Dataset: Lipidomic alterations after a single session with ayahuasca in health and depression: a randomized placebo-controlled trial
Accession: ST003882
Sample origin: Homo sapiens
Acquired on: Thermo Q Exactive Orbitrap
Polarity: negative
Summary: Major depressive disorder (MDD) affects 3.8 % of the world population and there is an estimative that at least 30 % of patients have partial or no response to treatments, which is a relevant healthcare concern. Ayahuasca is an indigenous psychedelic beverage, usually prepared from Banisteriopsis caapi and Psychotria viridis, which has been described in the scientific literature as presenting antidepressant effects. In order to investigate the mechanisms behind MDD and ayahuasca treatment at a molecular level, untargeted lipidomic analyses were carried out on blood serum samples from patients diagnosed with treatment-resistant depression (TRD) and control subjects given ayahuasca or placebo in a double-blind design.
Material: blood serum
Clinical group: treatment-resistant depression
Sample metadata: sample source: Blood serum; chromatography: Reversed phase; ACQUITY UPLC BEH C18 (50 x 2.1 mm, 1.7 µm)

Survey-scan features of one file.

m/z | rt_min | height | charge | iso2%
194.928 | 9.34 | 1.3e5 | - | -
283.192 | 9.34 | 1.2e5 | - | -
209.067 | 9.34 | 1.1e5 | - | -
870.623 | 9.36 | 2.2e5 | - | -
301.011 | 9.36 | 1.3e5 | - | -
457.999 | 9.37 | 1.7e5 | - | -
217.087 | 9.37 | 1.7e5 | - | -
158.989 | 9.37 | 1.3e5 | - | -
267.233 | 9.37 | 9.9e4 | - | -
221.067 | 9.38 | 1.5e5 | - | -
390.914 | 9.38 | 1.4e5 | - | -
403.197 | 9.38 | 1.4e5 | - | -
526.332 | 9.39 | 1.5e5 | - | -
178.096 | 9.39 | 1.2e5 | - | -
275.027 | 9.39 | 1.2e5 | - | -
156.005 | 9.39 | 9.6e4 | - | -
162.020 | 9.40 | 2.0e5 | - | -
512.328 | 9.40 | 1.7e5 | - | -
280.974 | 9.40 | 1.7e5 | - | -
415.233 | 9.40 | 1.4e5 | - | -
802.560 | 9.40 | 1.3e5 | - | -
475.254 | 9.40 | 1.3e5 | - | -
407.187 | 9.40 | 9.5e4 | - | -
892.607 | 9.42 | 3.0e5 | - | -
802.266 | 9.42 | 1.7e5 | - | -
519.349 | 9.42 | 1.6e5 | - | -
517.279 | 9.42 | 1.4e5 | - | -
113.061 | 9.42 | 1.4e5 | - | -
255.949 | 9.42 | 1.4e5 | - | -
229.144 | 9.42 | 1.3e5 | - | -
336.910 | 9.42 | 1.3e5 | - | -
845.611 | 9.42 | 1.1e5 | - | -
453.299 | 9.43 | 2.3e5 | - | -
767.287 | 9.43 | 1.6e5 | - | -
285.135 | 9.43 | 1.4e5 | - | -
479.375 | 9.43 | 1.4e5 | - | -
196.994 | 9.43 | 1.4e5 | - | -
287.912 | 9.43 | 1.2e5 | - | -
216.004 | 9.43 | 1.1e5 | - | -
497.316 | 9.44 | 3.2e5 | - | -
375.203 | 9.44 | 1.5e5 | - | -
637.306 | 9.44 | 1.4e5 | - | -
371.208 | 9.44 | 1.3e5 | - | -
743.295 | 9.44 | 1.3e5 | - | -
301.129 | 9.44 | 1.2e5 | - | -
473.384 | 9.45 | 3.7e5 | 1 | -
463.328 | 9.45 | 2.1e5 | - | -
305.161 | 9.45 | 1.6e5 | - | -
215.129 | 9.45 | 1.6e5 | - | -
283.192 | 9.45 | 1.3e5 | - | -
814.560 | 9.45 | 1.3e5 | - | -
360.017 | 9.46 | 1.8e5 | - | -
234.158 | 9.46 | 1.8e5 | - | -
465.580 | 9.46 | 1.7e5 | - | -
173.118 | 9.46 | 1.5e5 | - | -
231.087 | 9.46 | 1.3e5 | - | -
131.071 | 9.46 | 1.3e5 | - | -
593.316 | 9.46 | 1.3e5 | - | -
200.174 | 9.46 | 1.1e5 | - | -
163.040 | 9.46 | 1.1e5 | - | -
496.341 | 9.46 | 1.1e5 | - | -
828.282 | 9.46 | 9.6e4 | - | -
695.248 | 9.46 | 8.4e4 | - | -
156.998 | 9.48 | 1.9e5 | - | -
431.030 | 9.48 | 1.8e5 | - | -
217.089 | 9.48 | 1.6e5 | - | -
169.017 | 9.48 | 1.5e5 | - | -
633.327 | 9.48 | 1.5e5 | - | -
442.980 | 9.48 | 1.4e5 | - | -
428.915 | 9.48 | 1.3e5 | - | -
471.291 | 9.49 | 1.8e5 | - | -
285.271 | 9.49 | 1.5e5 | - | -
361.224 | 9.49 | 1.4e5 | - | -
871.626 | 9.49 | 1.2e5 | - | -
642.264 | 9.49 | 1.2e5 | - | -
171.020 | 9.50 | 1.8e5 | - | -
301.166 | 9.50 | 1.6e5 | - | -
690.366 | 9.50 | 1.4e5 | - | -
665.583 | 9.50 | 1.4e5 | - | -
623.563 | 9.50 | 1.2e5 | - | -
371.171 | 9.50 | 1.2e5 | - | -
221.999 | 9.50 | 1.2e5 | - | -
217.013 | 9.51 | 3.9e5 | - | -
123.902 | 9.51 | 1.8e5 | - | -
173.082 | 9.51 | 1.4e5 | - | -
816.576 | 9.51 | 1.3e5 | - | -
279.918 | 9.52 | 2.7e5 | - | -
202.030 | 9.52 | 2.4e5 | - | -
437.277 | 9.52 | 1.8e5 | - | -
478.986 | 9.52 | 1.3e5 | - | -
241.181 | 9.52 | 1.2e5 | - | -
741.334 | 9.52 | 1.0e5 | - | -
299.187 | 9.52 | 8.7e4 | - | -
226.145 | 9.54 | 1.2e5 | - | -
408.870 | 9.54 | 8.7e4 | - | -
387.330 | 9.55 | 1.6e5 | - | -
187.134 | 9.55 | 1.3e5 | - | -
343.037 | 9.55 | 9.6e4 | - | -
270.252 | 9.55 | 9.3e4 | - | -
669.258 | 9.55 | 8.1e4 | - | -
465.280 | 9.56 | 3.2e5 | - | -
174.992 | 9.56 | 1.7e5 | - | -
301.011 | 9.56 | 1.3e5 | - | -
229.108 | 9.56 | 1.2e5 | - | -
118.041 | 9.56 | 1.1e5 | - | -
153.092 | 9.56 | 9.8e4 | - | -
217.087 | 9.57 | 2.1e5 | - | -
216.989 | 9.57 | 1.6e5 | - | -
276.931 | 9.57 | 1.4e5 | - | -
359.208 | 9.57 | 1.1e5 | - | -
418.913 | 9.57 | 1.1e5 | - | -
276.943 | 9.58 | 9.7e4 | - | -
327.254 | 9.60 | 1.3e5 | - | -
428.916 | 9.60 | 1.2e5 | - | -
248.080 | 9.61 | 1.5e5 | - | -
490.873 | 9.61 | 1.3e5 | - | -
314.916 | 9.61 | 1.2e5 | - | -
341.234 | 9.61 | 9.8e4 | - | -
167.071 | 9.61 | 8.7e4 | - | -
112.982 | 9.61 | 8.6e4 | - | -
532.982 | 9.62 | 1.4e5 | - | -
457.999 | 9.62 | 1.3e5 | - | -
375.293 | 9.62 | 1.1e5 | - | -
245.997 | 9.62 | 1.1e5 | - | -
275.150 | 9.62 | 8.9e4 | - | -
412.950 | 9.63 | 1.3e5 | - | -
201.021 | 9.64 | 1.5e5 | - | -
287.912 | 9.64 | 1.4e5 | - | -
163.040 | 9.64 | 1.3e5 | - | -
345.155 | 9.64 | 1.2e5 | - | -
593.318 | 9.64 | 1.1e5 | - | -
684.598 | 9.66 | 1.4e5 | - | -
315.181 | 9.66 | 1.0e5 | - | -
371.170 | 9.66 | 1.0e5 | - | -
301.202 | 9.66 | 9.5e4 | - | -
306.027 | 9.66 | 8.2e4 | - | -
390.295 | 9.66 | 7.9e4 | - | -
134.865 | 9.67 | 1.4e5 | - | -
568.353 | 9.67 | 1.4e5 | - | -
742.298 | 9.67 | 1.3e5 | - | -
171.066 | 9.67 | 7.5e4 | - | -
471.281 | 9.68 | 1.5e5 | - | -
264.946 | 9.68 | 1.3e5 | - | -
171.020 | 9.68 | 1.2e5 | - | -
169.017 | 9.68 | 1.1e5 | - | -
298.247 | 9.68 | 1.1e5 | - | -
336.952 | 9.69 | 1.2e5 | - | -
537.382 | 9.69 | 1.1e5 | - | -
344.999 | 9.69 | 7.8e4 | - | -
217.017 | 9.71 | 1.6e5 | - | -
603.306 | 9.71 | 1.3e5 | - | -
197.963 | 9.71 | 1.3e5 | - | -
187.134 | 9.71 | 1.1e5 | - | -
159.103 | 9.71 | 1.1e5 | - | -
363.042 | 9.71 | 9.1e4 | - | -
445.244 | 9.71 | 8.8e4 | - | -
525.310 | 9.71 | 8.5e4 | - | -
441.018 | 9.72 | 1.8e5 | - | -
579.536 | 9.72 | 1.3e5 | - | -
226.145 | 9.72 | 1.1e5 | - | -
178.095 | 9.72 | 8.9e4 | - | -
245.103 | 9.72 | 8.4e4 | - | -
173.045 | 9.73 | 1.2e5 | - | -
347.171 | 9.73 | 1.2e5 | - | -
271.192 | 9.73 | 1.0e5 | - | -
459.260 | 9.73 | 1.0e5 | - | -
389.218 | 9.73 | 1.0e5 | - | -
465.578 | 9.73 | 8.5e4 | - | -
733.549 | 9.74 | 3.4e5 | - | -
148.970 | 9.74 | 1.4e5 | - | -
269.013 | 9.74 | 1.2e5 | - | -
224.023 | 9.74 | 1.1e5 | - | -
126.987 | 9.74 | 8.9e4 | - | -
141.011 | 9.75 | 2.6e5 | - | -
378.059 | 9.75 | 1.9e5 | - | -
361.012 | 9.75 | 1.6e5 | - | -
765.341 | 9.75 | 1.5e5 | - | -
378.985 | 9.75 | 1.4e5 | - | -
196.994 | 9.75 | 1.3e5 | - | -
346.879 | 9.75 | 1.2e5 | - | -
125.097 | 9.75 | 1.2e5 | - | -
748.332 | 9.75 | 1.1e5 | - | -
187.098 | 9.77 | 1.8e5 | - | -
743.295 | 9.77 | 1.5e5 | - | -
255.124 | 9.77 | 1.3e5 | - | -
363.203 | 9.77 | 1.3e5 | - | -
168.030 | 9.77 | 1.3e5 | - | -
392.906 | 9.77 | 1.2e5 | - | -
257.239 | 9.77 | 1.1e5 | - | -
333.155 | 9.77 | 1.1e5 | - | -
545.015 | 9.77 | 1.1e5 | - | -
686.569 | 9.77 | 1.1e5 | - | -
278.001 | 9.77 | 1.0e5 | - | -
364.889 | 9.78 | 1.7e5 | - | -
158.989 | 9.78 | 9.9e4 | - | -
642.264 | 9.78 | 8.6e4 | - | -
239.094 | 9.78 | 8.4e4 | - | -
389.182 | 9.79 | 1.7e5 | - | -
336.964 | 9.79 | 1.4e5 | - | -
229.108 | 9.79 | 1.2e5 | - | -
